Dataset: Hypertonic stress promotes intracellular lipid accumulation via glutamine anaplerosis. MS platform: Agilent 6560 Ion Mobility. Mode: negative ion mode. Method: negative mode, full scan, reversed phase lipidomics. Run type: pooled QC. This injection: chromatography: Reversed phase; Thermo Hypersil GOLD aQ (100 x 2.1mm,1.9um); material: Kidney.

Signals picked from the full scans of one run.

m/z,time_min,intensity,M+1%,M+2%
273.0152,17.53,1.1e4,-,-
1157.0797,17.53,8.8e3,-,-
178.9946,17.53,8.1e3,-,-
1167.0788,17.53,7.9e3,-,-
1203.0826,17.53,7.9e3,-,-
395.0067,17.55,1.7e4,-,-
577.0279,17.55,1.6e4,-,-
563.0261,17.55,1.6e4,-,-
254.9880,17.55,1.5e4,-,-
651.0343,17.55,1.5e4,-,-
264.9912,17.55,1.5e4,-,-
709.0386,17.55,1.5e4,-,-
759.0434,17.55,1.4e4,-,-
777.0450,17.55,1.3e4,-,-
250.9943,17.55,1.1e4,-,-
265.0087,17.55,1.1e4,-,-
373.1864,17.55,9.1e3,-,-
1143.0779,17.55,8.9e3,-,-
1169.0806,17.55,8.2e3,-,-
280.9946,17.56,2.1e4,-,-
794.9515,17.56,1.7e4,-,-
753.0451,17.56,1.4e4,-,-
507.0223,17.56,1.4e4,-,-
865.0537,17.56,1.3e4,-,-
1015.0637,17.56,1.1e4,-,-
1161.0771,17.56,8.9e3,-,-
1187.0827,17.56,8.8e3,-,-
848.6742,17.58,2.2e4,-,-
595.0268,17.58,1.6e4,-,-
559.0273,17.58,1.6e4,-,-
393.0095,17.58,1.5e4,-,-
801.0483,17.58,1.4e4,-,-
837.0507,17.58,1.3e4,-,-
813.0501,17.58,1.3e4,-,-
859.0527,17.58,1.2e4,-,-
1025.0667,17.58,1.1e4,-,-
1099.0735,17.58,1.1e4,-,-
232.9855,17.58,9.2e3,-,-
1155.0793,17.58,8.6e3,-,-
844.9471,17.60,2.1e4,-,-
